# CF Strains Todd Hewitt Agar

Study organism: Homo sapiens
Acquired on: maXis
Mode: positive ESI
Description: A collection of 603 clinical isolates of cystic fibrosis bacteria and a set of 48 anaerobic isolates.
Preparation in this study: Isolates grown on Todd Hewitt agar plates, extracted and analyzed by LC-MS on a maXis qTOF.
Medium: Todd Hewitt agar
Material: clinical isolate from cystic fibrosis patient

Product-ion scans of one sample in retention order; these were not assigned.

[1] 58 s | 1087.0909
	120.0822  6%
	166.0867  19%
	167.0943  8%
	212.0934  7%
	329.1785  8%
	507.2418  5%
	546.3068  8%
	922.0106  100%
	922.2712  7%
	923.0083  17%

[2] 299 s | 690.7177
	115.0394  17%
	115.8596  16%
	139.1207  16%
	166.0891  25%
	210.1176  18%
	227.1057  15%
	229.1445  15%
	230.1299  18%
	242.1434  15%
	244.1317  28%
	245.1125  100%
	265.1643  25%
	278.1614  15%
	310.1125  15%
	337.2193  18%
	344.1812  36%
	355.1418  14%
	359.6968  14%
	360.2097  17%
	377.1756  15%
	397.0748  15%
	403.2226  15%
	406.2180  18%
	425.2305  16%
	440.2527  15%
	441.4057  15%
	445.1223  16%
	453.2072  14%
	454.2743  15%
	474.2202  15%
	476.2224  17%
	508.3277  15%
	517.3221  16%
	525.7298  15%
	583.3242  22%
	669.3202  18%

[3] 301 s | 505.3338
	99.0451  8%
	102.0892  8%
	110.0712  14%
	116.0704  9%
	122.8807  9%
	136.0474  8%
	149.0069  9%
	190.1317  8%
	193.1063  8%
	203.1056  9%
	204.0331  8%
	209.7949  10%
	214.1507  9%
	235.0290  10%
	235.1479  9%
	238.1662  8%
	245.1252  14%
	255.1352  10%
	261.1108  8%
	270.1369  8%
	277.1609  8%
	288.2203  10%
	304.1897  9%
	325.0793  12%
	332.1532  9%
	337.9899  10%
	341.2402  9%
	369.2222  8%
	371.2074  8%
	394.9622  8%
	398.1767  9%
	399.1173  9%
	414.4891  9%
	415.2728  8%
	503.7483  9%
	505.3321  100%

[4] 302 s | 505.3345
	110.0696  10%
	110.9738  11%
	116.0728  19%
	120.0872  11%
	133.0889  15%
	140.0720  13%
	171.1134  10%
	173.0771  12%
	175.0941  10%
	181.0975  10%
	183.1498  12%
	187.0715  10%
	198.8868  12%
	227.1017  10%
	240.1279  12%
	243.1323  10%
	243.9939  10%
	249.1255  10%
	261.0533  10%
	261.1689  11%
	274.1610  20%
	280.1378  10%
	288.1565  10%
	290.8591  11%
	294.9315  11%
	299.1353  10%
	301.6746  12%
	311.1288  10%
	312.1921  13%
	357.1830  11%
	390.1064  10%
	415.2635  10%
	421.5127  11%
	441.2265  10%
	456.2894  11%
	505.3337  100%

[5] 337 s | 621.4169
	116.0758  10%
	123.0394  8%
	129.1012  17%
	166.0621  8%
	167.0241  11%
	175.0440  6%
	176.0396  9%
	183.1469  8%
	198.0773  8%
	201.7904  8%
	217.1342  7%
	227.9847  7%
	244.1272  7%
	244.2111  8%
	246.0599  6%
	258.1512  9%
	273.0362  8%
	275.0206  8%
	277.1444  8%
	288.0280  14%
	357.9457  7%
	403.2185  6%
	421.0268  7%
	429.2284  7%
	438.0790  7%
	453.9946  7%
	471.0437  9%
	480.3481  7%
	489.1849  7%
	504.2527  8%
	509.2872  7%
	536.7859  10%
	539.9916  7%
	543.7307  10%
	572.4173  8%
	621.4190  100%

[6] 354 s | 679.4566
	115.0394  8%
	118.0849  8%
	118.1216  7%
	129.1058  7%
	151.0035  9%
	175.0914  9%
	221.0566  7%
	221.1453  8%
	230.1119  9%
	301.1603  8%
	305.9294  6%
	309.0842  9%
	319.0434  8%
	333.1687  7%
	337.0844  6%
	361.9551  7%
	363.1664  7%
	370.9855  6%
	374.0358  7%
	376.2304  8%
	405.0211  9%
	433.0634  9%
	437.1935  7%
	451.1571  8%
	453.2116  8%
	474.1425  6%
	481.9443  7%
	488.4556  9%
	506.0670  7%
	517.0014  6%
	526.9706  8%
	532.0115  9%
	585.9567  12%
	587.1699  7%
	606.0284  9%
	679.4587  100%

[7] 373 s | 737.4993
	82.9426  6%
	119.0372  6%
	131.0033  7%
	141.0429  6%
	151.0112  8%
	176.1346  6%
	190.0276  6%
	199.1868  10%
	211.1389  9%
	230.1209  6%
	245.1098  7%
	260.9953  6%
	315.1564  6%
	327.1113  7%
	335.1854  7%
	354.1685  6%
	366.1728  7%
	375.0359  6%
	437.1955  34%
	438.2047  6%
	447.8779  7%
	452.1287  6%
	455.1942  6%
	478.2287  8%
	488.9476  7%
	526.6236  7%
	527.0616  10%
	578.2059  7%
	582.7224  7%
	595.8676  8%
	600.5010  7%
	610.9221  7%
	619.0958  7%
	645.1795  8%
	735.4155  7%
	737.4984  100%

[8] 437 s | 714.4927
	81.0705  14%
	109.0992  12%
	137.0186  10%
	142.0222  13%
	151.0061  14%
	157.1201  15%
	162.0512  10%
	164.0040  23%
	165.1593  10%
	167.0398  14%
	172.0275  14%
	174.0095  13%
	185.9829  12%
	202.9983  12%
	239.2553  33%
	247.2389  13%
	265.2584  13%
	282.2761  13%
	294.2458  12%
	304.9500  11%
	332.1900  10%
	376.8750  10%
	388.3261  14%
	413.2549  16%
	417.2750  11%
	475.1088  9%
	511.8304  10%
	547.7159  12%
	573.4803  10%
	575.4943  18%
	577.5189  100%
	578.5176  22%
	618.8593  10%
	629.9913  12%
	643.0160  10%
	671.4340  11%

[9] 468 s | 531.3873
	97.1063  14%
	118.0635  9%
	131.0354  8%
	140.0699  12%
	142.1243  6%
	144.0647  10%
	148.9248  12%
	176.0770  11%
	181.0202  13%
	203.0495  9%
	204.0280  11%
	248.9974  8%
	299.1599  7%
	316.1991  13%
	357.4429  6%
	363.2126  8%
	367.1825  6%
	367.2091  7%
	371.1471  5%
	375.1947  7%
	383.0405  7%
	383.8696  7%
	406.1950  12%
	413.0185  9%
	420.2166  5%
	426.2406  8%
	469.3121  9%
	470.2514  9%
	471.3138  7%
	472.0853  11%
	476.3928  11%
	495.7151  8%
	510.3748  9%
	529.2833  6%
	531.3878  100%

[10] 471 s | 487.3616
	89.9387  10%
	94.0010  11%
	102.0914  16%
	123.1146  11%
	141.1116  12%
	162.0598  8%
	175.0101  12%
	203.1089  8%
	205.8264  17%
	222.8754  7%
	231.0994  6%
	233.0284  10%
	238.1330  15%
	242.0913  12%
	268.9625  12%
	269.1060  12%
	277.1417  12%
	281.9444  8%
	291.8638  7%
	296.8981  11%
	300.9709  9%
	337.2017  10%
	339.2673  8%
	346.1084  8%
	346.9706  12%
	351.7825  15%
	362.2469  10%
	370.2206  8%
	374.3708  11%
	395.1645  22%
	419.0557  11%
	428.3648  7%
	447.8450  13%
	459.6507  11%
	485.3550  14%
	487.3611  100%

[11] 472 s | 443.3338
	100.0749  12%
	103.9498  14%
	140.0699  9%
	141.0692  8%
	149.0146  11%
	154.0382  9%
	188.9581  7%
	192.9384  8%
	258.9222  11%
	268.0669  7%
	277.1646  5%
	283.2649  23%
	284.2675  15%
	285.2589  9%
	285.9778  5%
	287.2466  7%
	305.0475  5%
	314.1733  7%
	336.0348  6%
	339.0845  10%
	340.3193  10%
	341.3359  6%
	343.1342  10%
	346.9635  10%
	352.6819  16%
	378.7611  9%
	389.2516  7%
	398.9676  9%
	440.2548  5%
	440.4064  14%
	441.4130  9%
	443.3360  100%

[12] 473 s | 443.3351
	81.0715  9%
	84.0909  8%
	120.0831  7%
	122.9670  7%
	138.9687  5%
	140.1593  6%
	150.1256  7%
	176.0321  8%
	177.9919  7%
	211.0528  7%
	216.9912  7%
	233.9581  7%
	237.0087  5%
	243.2094  6%
	266.0722  8%
	283.2666  10%
	284.2645  5%
	285.2790  8%
	303.0025  6%
	309.2597  6%
	310.2813  7%
	311.2941  7%
	336.0093  8%
	340.3182  11%
	340.3441  8%
	341.3327  10%
	360.1050  9%
	366.3221  8%
	372.2701  7%
	378.6721  5%
	387.2696  9%
	414.8223  6%
	437.1154  9%
	441.3066  9%
	441.4105  9%
	443.3340  100%

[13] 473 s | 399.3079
	123.1169  9%
	125.0834  8%
	157.0829  7%
	164.9220  9%
	173.0356  8%
	200.0608  9%
	219.1813  5%
	226.1491  6%
	246.9845  5%
	264.0235  9%
	266.0041  4%
	310.2113  9%
	343.2189  10%
	344.2288  9%
	349.8466  7%
	355.2139  8%
	367.2816  6%
	368.3529  6%
	379.3145  6%
	399.3070  100%

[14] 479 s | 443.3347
	85.0653  10%
	135.1173  11%
	140.0416  11%
	145.0494  8%
	146.1119  11%
	156.0853  9%
	156.1400  12%
	158.0211  5%
	175.0312  5%
	187.1724  14%
	189.8773  8%
	207.0289  8%
	242.2956  6%
	249.9738  8%
	264.9837  8%
	271.9769  10%
	278.2184  6%
	283.2579  7%
	284.2658  9%
	298.8023  8%
	309.2771  6%
	330.1102  8%
	341.3233  13%
	359.8673  7%
	364.3955  8%
	381.0005  5%
	390.3740  8%
	391.3290  8%
	401.3097  5%
	403.2634  8%
	406.7279  9%
	418.9908  6%
	434.4967  11%
	441.3357  10%
	441.3691  7%
	443.3325  100%

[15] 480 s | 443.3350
	80.9472  9%
	123.0398  10%
	125.1013  8%
	163.0282  13%
	164.9144  13%
	176.0665  11%
	183.0964  13%
	211.0240  6%
	215.9560  10%
	219.1167  9%
	224.9491  7%
	277.1421  5%
	288.8629  12%
	294.2702  10%
	299.2580  7%
	304.9575  8%
	309.0466  6%
	310.9192  7%
	322.1052  8%
	330.0491  8%
	334.1282  6%
	337.9144  9%
	357.1951  11%
	359.2457  10%
	387.2854  9%
	400.2276  10%
	438.4634  10%
	439.6922  5%
	441.2860  9%
	441.3194  10%
	441.7413  6%
	443.3350  100%

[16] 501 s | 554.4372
	102.0974  15%
	123.1158  27%
	123.1388  19%
	125.1232  11%
	129.1239  12%
	151.9234  12%
	180.8943  10%
	181.9465  9%
	183.1256  13%
	193.0817  9%
	223.0682  7%
	239.1462  10%
	264.7439  12%
	266.1074  12%
	273.2370  11%
	283.2694  14%
	284.2639  10%
	285.2685  11%
	300.3020  12%
	304.1207  13%
	311.0902  8%
	330.2507  9%
	339.9888  8%
	340.3187  100%
	341.3243  28%
	350.3036  10%
	353.9331  10%
	367.3405  10%
	378.1070  9%
	423.4087  12%
	438.3625  9%
	453.1822  8%
	453.2795  11%
	494.9667  8%
	549.8906  8%
	551.6307  10%

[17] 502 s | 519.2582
	61.0454  16%
	148.1154  17%
	161.1297  14%
	210.1898  12%
	219.1544  14%
	223.0949  11%
	233.0890  11%
	241.2227  22%
	251.0488  17%
	252.0869  11%
	255.9745  15%
	283.9840  10%
	307.1058  24%
	333.3068  15%
	341.3023  10%
	343.1521  8%
	347.0889  11%
	363.1715  22%
	363.2007  8%
	364.1752  18%
	368.3447  14%
	371.1734  7%
	373.2713  15%
	419.2263  7%
	431.0100  14%
	461.3610  11%
	472.9705  11%
	475.2169  10%
	479.0642  7%
	503.3743  9%
	516.2697  21%
	516.3329  8%
	517.2874  13%
	517.3498  9%
	517.3815  8%
	519.2618  100%

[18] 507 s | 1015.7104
	159.1321  2%
	215.1759  3%
	250.1428  2%
	318.7910  3%
	349.2279  3%
	353.3232  4%
	354.2574  3%
	446.1207  2%
	502.8027  4%
	520.2740  2%
	545.2983  2%
	554.7859  2%
	574.5735  2%
	622.6324  3%
	645.3204  3%
	650.4563  3%
	659.2417  3%
	669.4946  3%
	675.4539  3%
	679.2773  2%
	683.6520  3%
	685.1134  4%
	685.4324  100%
	685.5620  4%
	685.6911  3%
	686.4335  56%
	686.6002  2%
	687.4431  13%
	688.4408  3%
	688.6401  2%
	688.7032  3%
	704.4429  3%
	704.4798  2%
	726.6058  3%
	727.4527  3%
	777.2062  3%

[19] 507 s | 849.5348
	175.1307  7%
	192.9378  7%
	243.9439  7%
	246.9180  10%
	257.0726  6%
	271.3307  10%
	277.1377  6%
	284.1797  8%
	353.2639  14%
	371.2532  6%
	379.2746  10%
	380.1656  6%
	407.8501  6%
	411.3745  9%
	434.9886  7%
	457.2787  7%
	465.4127  6%
	476.9424  6%
	480.0342  8%
	503.4314  12%
	509.4799  6%
	513.0759  6%
	513.2695  6%
	516.8562  10%
	519.2589  100%
	520.2637  22%
	520.3295  8%
	521.1813  10%
	521.2618  15%
	548.2034  6%
	552.5266  8%
	589.0543  8%
	730.8345  6%
	762.5070  6%
	763.4844  8%
	767.4554  11%

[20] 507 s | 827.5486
	162.9032  11%
	164.9010  9%
	166.1004  12%
	167.1191  12%
	175.1333  11%
	184.8943  14%
	224.9362  8%
	302.8562  9%
	326.2343  8%
	331.2335  14%
	350.1430  11%
	353.2577  26%
	353.3195  11%
	354.1832  11%
	354.2636  9%
	357.1825  9%
	372.1577  9%
	425.8453  12%
	433.3235  14%
	441.2066  17%
	471.0693  11%
	475.2941  14%
	483.0922  8%
	497.2781  100%
	498.2809  41%
	499.2733  9%
	519.2633  9%
	575.4840  8%
	576.5120  10%
	577.5098  13%
	593.5499  8%
	637.9686  9%
	665.0117  12%
	685.4100  9%
	762.5070  17%
	825.6554  9%

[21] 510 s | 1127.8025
	165.0931  2%
	251.0721  2%
	284.8159  2%
	320.7401  2%
	360.2749  2%
	360.7317  2%
	362.9968  2%
	385.3629  2%
	398.2415  2%
	421.3585  2%
	429.0897  2%
	430.8251  2%
	463.1399  2%
	465.3563  100%
	465.4216  5%
	466.3575  30%
	467.3672  3%
	468.4372  10%
	468.8430  2%
	468.9033  4%
	469.1702  2%
	469.2132  2%
	469.4504  3%
	469.5147  2%
	470.0964  2%
	539.3652  2%
	572.7045  2%
	612.1675  2%
	663.4570  2%
	664.4452  2%
	685.4480  2%
	687.4437  2%
	687.4802  2%
	702.4682  2%
	730.2944  2%
	796.8731  2%

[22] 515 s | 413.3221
	82.9335  17%
	91.0542  10%
	130.9645  18%
	140.0648  10%
	142.9450  9%
	186.0178  14%
	199.1305  14%
	272.9802  12%
	277.1509  9%
	283.2537  7%
	285.3520  12%
	287.0402  11%
	292.9032  8%
	301.1392  9%
	303.1745  6%
	305.1924  10%
	325.1652  9%
	341.3164  13%
	371.1804  7%
	373.1631  7%
	373.2246  10%
	398.1527  7%
	409.2604  13%
	410.3872  12%
	411.2455  11%
	411.3785  8%
	411.4632  10%
	413.3175  100%

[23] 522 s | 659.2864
	97.0983  12%
	101.0615  15%
	101.0975  11%
	177.0885  11%
	230.9723  11%
	241.2166  10%
	244.0934  13%
	259.1650  9%
	291.1440  13%
	353.1822  13%
	363.1704  9%
	365.0519  10%
	383.1347  16%
	398.9273  14%
	409.9814  14%
	415.2632  11%
	439.1985  42%
	439.2621  15%
	444.3978  14%
	451.3053  12%
	453.2838  15%
	474.2078  10%
	494.7678  16%
	495.1967  9%
	495.2664  69%
	496.2635  27%
	522.3765  13%
	551.3277  51%
	582.2528  11%
	582.3488  13%
	583.2480  14%
	585.7839  11%
	607.3928  30%
	621.7406  10%
	657.3665  10%
	659.2878  100%

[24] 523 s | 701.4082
	95.0873  9%
	107.9642  7%
	162.0495  8%
	167.1425  8%
	175.0310  6%
	184.0711  7%
	221.1632  6%
	239.2344  7%
	243.9381  7%
	252.1848  8%
	265.0255  7%
	301.7127  6%
	310.8344  9%
	341.3060  7%
	344.7079  7%
	371.1734  8%
	383.9158  7%
	395.2552  6%
	405.3415  5%
	454.3214  6%
	482.7742  7%
	524.7600  7%
	561.0413  8%
	562.1766  9%
	563.5130  18%
	569.1837  7%
	657.0092  6%
	658.9418  9%
	659.2861  100%
	659.5134  6%
	660.2941  37%
	661.2926  7%
	662.9537  6%
	677.2896  9%
	678.2997  7%
	701.4068  15%

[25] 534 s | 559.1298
	114.1372  11%
	135.0015  9%
	136.0499  13%
	171.1134  9%
	177.1598  15%
	195.1090  10%
	206.1229  13%
	224.0642  11%
	247.1340  10%
	270.8663  10%
	292.9887  9%
	306.7089  9%
	313.0708  11%
	322.7434  10%
	357.0628  21%
	360.0893  10%
	362.8900  11%
	371.1580  9%
	373.1194  13%
	392.8439  9%
	394.9468  11%
	415.0524  9%
	427.2460  11%
	457.2113  10%
	478.3290  11%
	512.1854  11%
	512.9100  13%
	521.2546  10%
	535.3734  10%
	538.3396  12%
	541.1152  11%
	544.0417  10%
	550.6365  9%
	551.8501  14%
	557.4729  10%
	559.1320  100%

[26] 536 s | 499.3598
	118.0872  5%
	121.1025  5%
	128.1703  4%
	176.0637  9%
	176.1402  7%
	184.8867  6%
	191.9676  5%
	193.0820  7%
	235.1302  6%
	242.7878  8%
	243.1256  7%
	251.1507  7%
	252.9022  3%
	259.1716  6%
	268.1384  7%
	329.0311  6%
	348.8024  8%
	381.3304  9%
	388.2010  5%
	393.3214  7%
	400.8120  5%
	418.4578  5%
	438.4005  5%
	446.2312  5%
	455.3903  5%
	456.8040  6%
	482.0630  5%
	484.9392  4%
	488.4916  5%
	495.8389  4%
	496.3747  7%
	496.4500  5%
	497.2897  7%
	497.3661  6%
	497.8063  4%
	499.3595  100%

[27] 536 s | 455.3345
	143.0904  9%
	147.0795  13%
	176.0637  11%
	196.1770  8%
	215.9513  9%
	233.1530  10%
	238.1761  8%
	241.0532  12%
	249.0349  12%
	268.7703  9%
	269.0571  8%
	303.1200  8%
	313.2683  8%
	335.2516  6%
	366.3144  8%
	368.9558  4%
	380.3954  6%
	385.3080  7%
	408.4576  6%
	436.4001  7%
	445.2533  10%
	447.2816  8%
	455.3333  100%

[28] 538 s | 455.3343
	67.9183  7%
	109.1013  11%
	111.0472  8%
	118.0872  7%
	132.0979  10%
	174.9812  8%
	175.0732  8%
	176.0741  8%
	202.0648  6%
	223.1336  7%
	283.2677  7%
	293.2169  6%
	327.2916  7%
	329.0490  5%
	341.2254  6%
	359.1283  6%
	383.2269  8%
	385.3468  5%
	389.3728  5%
	413.2646  7%
	428.0110  8%
	440.3879  5%
	450.3557  3%
	455.3357  100%

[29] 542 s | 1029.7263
	193.2089  6%
	209.1221  5%
	238.9804  5%
	244.1308  6%
	282.2782  4%
	331.2089  6%
	364.2397  5%
	365.0938  4%
	366.1523  7%
	367.1045  5%
	367.2240  6%
	367.2835  100%
	367.3802  5%
	368.2869  20%
	369.2534  4%
	369.2889  22%
	370.2091  6%
	370.3927  4%
	370.4271  5%
	520.0212  5%
	567.4352  4%
	577.5165  7%
	578.5175  7%
	625.5088  5%
	659.3860  4%
	685.3491  4%
	685.4370  23%
	685.7863  4%
	686.0779  5%
	686.4363  20%
	687.4395  5%
	776.4434  5%
	862.9875  4%
	990.6194  5%
	1026.6635  7%
	1027.6427  5%

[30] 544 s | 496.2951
	121.0631  15%
	123.0243  8%
	123.1191  10%
	140.0652  9%
	170.0932  9%
	178.0715  12%
	182.0943  10%
	184.8840  13%
	185.1490  15%
	230.8880  10%
	256.7961  9%
	270.3140  10%
	283.2679  12%
	300.9194  8%
	311.2940  12%
	329.2007  14%
	338.9746  7%
	341.3211  13%
	348.3163  14%
	357.1572  9%
	365.3140  9%
	371.2122  10%
	381.1906  9%
	385.2613  8%
	416.3459  11%
	424.2441  10%
	435.2968  10%
	449.3146  6%
	476.0976  11%
	477.3347  7%
	479.3520  6%
	491.7704  8%
	493.5368  12%
	494.1406  8%
	494.5585  10%
	496.2933  100%

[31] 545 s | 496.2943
	109.1032  13%
	135.0107  10%
	140.0673  11%
	154.0601  10%
	162.0495  11%
	197.0603  6%
	207.1172  9%
	242.3045  8%
	245.1130  9%
	268.9459  7%
	269.0241  5%
	283.0366  8%
	286.0546  7%
	306.9978  17%
	307.1232  9%
	310.3052  5%
	319.1819  14%
	358.1491  6%
	368.3521  7%
	369.1844  8%
	370.3617  6%
	385.1396  6%
	387.1749  15%
	437.1312  11%
	441.5104  9%
	457.4068  11%
	469.3241  6%
	491.1790  6%
	493.2268  8%
	493.5390  8%
	494.5729  8%
	496.2928  100%

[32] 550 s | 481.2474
	115.1143  9%
	125.0723  8%
	133.0869  7%
	144.9489  5%
	154.9722  5%
	156.0133  5%
	157.0854  4%
	161.8195  5%
	163.1499  5%
	171.1241  5%
	175.1154  5%
	177.1125  7%
	267.1400  4%
	275.0882  6%
	284.8057  6%
	288.8390  7%
	293.0898  7%
	296.2683  6%
	310.1342  7%
	315.0583  5%
	319.2322  5%
	332.0164  5%
	348.1753  6%
	348.2903  6%
	354.3040  4%
	368.1773  6%
	398.4396  5%
	401.7080  6%
	403.3553  5%
	425.1866  18%
	435.2761  4%
	437.4645  5%
	439.2709  8%
	443.1919  5%
	461.3488  4%
	481.2472  100%

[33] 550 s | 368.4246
	117.0892  8%
	172.9911  8%
	176.0664  4%
	183.1886  17%
	242.2801  8%
	263.1617  10%
	285.0104  9%
	324.3324  15%
	325.3314  8%
	326.2784  8%
	326.3323  6%
	366.1280  6%
	366.9120  9%
	368.4275  100%

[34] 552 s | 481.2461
	86.0932  7%
	107.0860  8%
	118.0913  9%
	144.9653  7%
	149.0967  10%
	160.0840  9%
	171.0847  12%
	180.1436  8%
	184.8971  6%
	221.1127  9%
	228.2280  12%
	251.1785  10%
	253.1388  8%
	254.0125  13%
	258.1001  14%
	275.0797  10%
	277.0816  12%
	277.2074  11%
	293.0838  9%
	350.8727  12%
	351.1893  8%
	390.2828  5%
	399.1811  9%
	405.1970  9%
	407.2604  10%
	421.9492  7%
	423.2406  9%
	425.1783  9%
	426.1917  7%
	439.3074  6%
	443.5174  7%
	478.3766  5%
	479.3204  6%
	479.4032  7%
	481.2494  100%

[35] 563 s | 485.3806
	80.9454  11%
	102.0715  19%
	170.1245  12%
	176.0692  11%
	184.8881  14%
	193.1291  17%
	204.0537  9%
	207.0920  7%
	268.2233  8%
	286.1327  16%
	323.0157  7%
	337.9692  12%
	343.2560  12%
	393.2074  10%
	407.2095  11%
	447.2737  10%
	458.2502  10%
	460.3633  13%
	465.4273  9%
	468.4601  10%
	483.3825  8%
	483.4655  7%
	485.3781  100%

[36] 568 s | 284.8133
	85.0269  9%
	115.0205  10%
	119.0874  9%
	128.0511  11%
	129.0699  9%
	140.9040  12%
	144.0766  5%
	146.0608  17%
	168.0641  11%
	174.0569  7%
	175.0651  25%
	176.0648  10%
	186.0555  100%
	186.8055  5%
	187.0568  9%
	188.0701  21%
	188.1119  12%
	189.0811  20%
	199.0638  9%
	200.0766  12%
	201.8615  6%
	202.0960  9%
	214.1193  13%
	229.1394  8%
	230.1848  6%

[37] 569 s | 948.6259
	153.0430  7%
	176.0610  7%
	218.0759  9%
	259.1780  7%
	271.8982  8%
	283.0972  13%
	285.9474  10%
	286.1770  100%
	286.2458  8%
	287.1386  7%
	287.1835  8%
	288.1950  77%
	288.2302  12%
	289.1006  11%
	289.1983  26%
	289.3087  7%
	290.2088  9%
	324.8077  9%
	351.1043  8%
	436.8658  9%
	443.6564  8%
	448.7290  8%
	461.2162  11%
	545.2672  7%
	568.3592  10%
	577.5147  10%
	579.5606  7%
	591.5348  10%
	617.6238  8%
	685.5471  7%
	706.8686  8%
	740.5256  8%
	762.4815  6%
	862.4565  7%
	917.3340  7%
	944.5312  8%

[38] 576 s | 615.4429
	82.9461  11%
	97.1001  9%
	101.0694  7%
	133.0888  10%
	137.1044  10%
	139.0362  9%
	166.0902  10%
	176.0659  8%
	184.8835  7%
	256.2318  6%
	283.2571  7%
	311.2826  10%
	313.2991  7%
	314.3062  11%
	399.3636  12%
	403.1944  7%
	414.2584  6%
	441.2050  7%
	460.2593  9%
	466.0992  6%
	480.4786  6%
	492.1130  9%
	499.3896  10%
	515.3045  10%
	555.4183  7%
	566.7523  6%
	569.3155  7%
	588.8758  6%
	595.6198  7%
	611.9343  8%
	612.4704  6%
	613.2739  6%
	613.3256  6%
	613.3535  8%
	613.3939  6%
	615.4429  100%

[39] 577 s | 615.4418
	77.0791  15%
	125.0919  11%
	130.1740  11%
	133.0881  10%
	188.1059  9%
	189.0696  10%
	235.1357  11%
	242.2856  10%
	246.8463  13%
	248.1128  15%
	254.9035  15%
	262.2169  9%
	263.1932  10%
	265.1707  16%
	284.1880  11%
	284.8116  9%
	331.2987  11%
	341.3055  9%
	357.0661  11%
	357.2765  13%
	379.1121  10%
	400.1744  10%
	441.2677  10%
	448.2985  9%
	498.2885  11%
	515.3976  11%
	517.4485  10%
	559.3654  11%
	572.4742  11%
	596.3429  10%
	597.0033  10%
	601.4413  12%
	612.3721  12%
	613.0068  10%
	613.3817  10%
	615.4404  100%

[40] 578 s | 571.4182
	111.0010  6%
	130.1606  17%
	132.1047  8%
	182.9078  8%
	186.1727  7%
	188.1034  9%
	203.1229  8%
	205.1252  9%
	247.1090  7%
	256.1877  10%
	272.1274  7%
	286.0312  8%
	290.3576  6%
	294.3105  6%
	325.2124  7%
	331.1761  6%
	363.2635  8%
	368.1616  7%
	393.2105  7%
	402.7800  8%
	403.1987  7%
	404.2043  9%
	418.1971  6%
	441.3101  8%
	454.7070  7%
	459.2626  8%
	475.3686  7%
	487.3406  8%
	519.2506  7%
	527.3907  7%
	534.3804  7%
	543.2620  6%
	544.2598  8%
	569.3952  7%
	569.4492  7%
	571.4175  100%
